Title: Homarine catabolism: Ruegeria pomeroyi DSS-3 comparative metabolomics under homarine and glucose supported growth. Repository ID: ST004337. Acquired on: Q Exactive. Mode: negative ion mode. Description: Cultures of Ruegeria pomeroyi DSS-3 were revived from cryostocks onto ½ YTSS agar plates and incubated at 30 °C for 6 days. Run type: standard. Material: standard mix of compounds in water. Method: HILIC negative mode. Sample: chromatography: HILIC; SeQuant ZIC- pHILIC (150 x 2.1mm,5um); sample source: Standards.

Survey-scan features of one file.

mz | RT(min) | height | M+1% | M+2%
145.051 | 13.21 | 4.2e5 | - | -
61.987 | 13.24 | 9.9e5 | - | -
80.964 | 13.24 | 4.9e5 | - | -
565.048 | 13.29 | 1.4e6 | 20 | 5
282.020 | 13.29 | 3.9e5 | 19 | -
81.045 | 13.37 | 5.4e5 | 9 | -
75.008 | 13.40 | 4.9e5 | - | -
186.947 | 13.42 | 4.2e6 | 4 | -
61.995 | 13.42 | 4.0e6 | - | -
62.996 | 13.42 | 3.2e6 | - | -
150.970 | 13.42 | 1.3e6 | - | -
90.970 | 13.47 | 5.0e5 | - | -
74.993 | 13.50 | 9.2e5 | - | -
362.051 | 13.58 | 8.9e5 | - | -
188.944 | 13.61 | 1.5e6 | 4 | 4
61.995 | 13.65 | 3.8e6 | - | -
259.022 | 13.67 | 1.1e6 | 8 | 3
61.995 | 13.78 | 3.2e6 | - | -
132.056 | 13.80 | 7.4e5 | - | -
742.068 | 13.80 | 5.5e5 | - | -
107.035 | 13.81 | 1.1e6 | - | -
74.993 | 13.81 | 9.9e5 | - | -
90.970 | 13.81 | 5.5e5 | - | -
145.051 | 13.81 | 4.3e5 | - | -
75.008 | 14.02 | 5.0e5 | - | -
109.040 | 14.05 | 9.7e5 | - | -
98.955 | 14.05 | 6.3e5 | - | -
82.029 | 14.05 | 3.7e5 | - | -
83.024 | 14.06 | 9.8e5 | - | -
81.045 | 14.06 | 5.7e5 | - | -
68.013 | 14.06 | 3.8e5 | - | -
136.939 | 14.13 | 4.9e5 | - | -
611.144 | 14.13 | 4.3e5 | - | -
61.001 | 14.13 | 3.7e5 | - | -
80.964 | 14.14 | 5.5e5 | - | -
140.965 | 14.16 | 6.3e5 | - | -
145.051 | 14.16 | 5.0e5 | - | -
138.970 | 14.19 | 1.3e7 | - | -
94.980 | 14.19 | 9.9e6 | 1 | 3
61.995 | 14.19 | 5.6e6 | - | -
